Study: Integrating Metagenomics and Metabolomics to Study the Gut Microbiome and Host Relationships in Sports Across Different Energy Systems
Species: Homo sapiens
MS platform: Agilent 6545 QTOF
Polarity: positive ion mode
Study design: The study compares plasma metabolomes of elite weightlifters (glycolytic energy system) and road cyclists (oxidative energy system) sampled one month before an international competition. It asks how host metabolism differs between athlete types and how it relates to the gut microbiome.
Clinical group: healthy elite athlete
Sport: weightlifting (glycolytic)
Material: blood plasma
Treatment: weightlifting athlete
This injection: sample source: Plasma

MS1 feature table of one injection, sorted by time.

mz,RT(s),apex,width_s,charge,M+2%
468.310,741,2.2e3,5,-,-
458.349,741,2.1e3,5,-,-
118.967,741,1.5e3,65,-,-
158.154,741,1.2e3,64,-,-
309.327,741,4.6e3,5,-,-
323.165,741,1.3e3,4,-,-
505.350,741,1.2e3,12,-,-
324.326,741,1.2e3,6,-,-
355.286,741,1.2e3,4,-,-
111.044,742,5.3e3,5,-,-
281.173,742,4.3e3,5,-,-
544.387,742,3.3e3,4,2,-
55.055,742,1.3e3,7,-,-
101.060,743,8.3e3,5,-,-
369.385,743,4.3e3,6,1,-
129.055,743,2.1e3,6,-,-
83.049,743,2.1e3,6,-,-
440.411,743,2.0e3,7,-,-
768.553,743,1.6e3,9,-,-
185.117,743,1.1e3,12,-,-
71.940,744,2.4e3,26,-,-
522.877,744,2.2e3,5,2,-
530.359,745,6.1e3,6,1,-
548.313,745,3.5e3,5,1,-
263.238,745,1.4e3,19,-,-
578.337,745,1.2e3,5,-,-
920.452,745,1.1e3,26,-,-
104.107,746,7.8e3,6,-,-
500.361,746,4.7e3,6,2,-
609.273,746,2.1e3,4,-,-
492.349,746,1.7e3,6,-,-
632.265,746,1.7e3,4,-,-
491.848,746,1.6e3,7,-,-
271.263,746,1.5e3,30,-,-
222.113,746,1.5e3,9,-,-
768.642,746,1.3e3,6,-,-
298.366,746,1.3e3,9,-,-
223.064,747,7.4e3,4,-,-
570.354,747,4.0e3,5,-,-
355.071,747,3.3e3,4,-,-
478.348,748,5.4e3,5,2,-
469.836,748,3.0e3,5,2,-
259.112,748,2.9e3,5,-,-
102.091,748,1.9e3,11,-,-
447.823,749,4.0e3,5,-,-
228.269,749,1.5e3,49,-,-
652.411,749,1.2e3,8,-,-
756.586,749,1.1e3,7,-,-
456.335,750,3.4e3,7,-,-
443.206,750,2.7e3,7,-,-
459.179,750,2.7e3,6,-,-
894.636,750,2.3e3,4,1,-
341.267,750,2.0e3,8,-,-
421.224,750,1.8e3,7,-,-
796.583,750,1.2e3,7,-,-
425.809,751,4.6e3,3,-,-
548.336,751,2.5e3,4,-,-
319.285,751,2.3e3,7,-,-
84.938,751,1.6e3,3,-,-
135.080,751,1.4e3,8,-,-
850.610,752,4.1e3,5,1,-
273.185,752,2.7e3,7,-,-
89.940,752,1.4e3,16,-,-
371.101,753,8.2e3,4,1,-
149.045,753,7.3e3,5,-,-
355.070,753,6.7e3,4,1,-
224.064,753,5.4e3,4,-,-
297.083,753,5.1e3,4,-,-
411.094,753,3.6e3,4,-,-
209.013,753,3.6e3,4,-,-
207.033,753,3.5e3,5,-,-
279.233,753,3.0e3,8,-,-
225.062,753,2.8e3,4,-,-
299.062,753,1.6e3,4,-,-
227.023,753,1.1e3,7,-,-
406.330,754,1.5e3,29,-,-
568.428,754,1.3e3,33,-,-
324.363,755,4.8e3,7,1,-
96.938,755,1.6e3,29,-,-
139.003,757,5.9e3,5,-,-
68.998,757,2.9e3,5,-,-
399.179,757,2.3e3,7,-,-
150.050,757,2.0e3,4,-,-
798.604,757,1.7e3,9,-,-
798.635,757,1.3e3,9,-,-
745.558,757,1.3e3,11,-,-
287.150,757,1.1e3,7,-,-
807.579,758,8.3e3,9,-,-
121.040,758,8.0e3,5,-,-
93.034,758,7.6e3,5,-,-
705.591,758,7.6e3,4,1,-
706.539,758,7.1e3,5,1,-
259.155,758,7.1e3,5,1,-
306.092,758,7.1e3,4,-,-
813.684,758,7.0e3,4,1,20
811.668,758,6.9e3,4,1,-
598.389,758,6.1e3,3,-,-
496.375,758,5.9e3,5,1,-
291.068,758,5.2e3,4,-,-
687.545,758,5.1e3,4,1,-
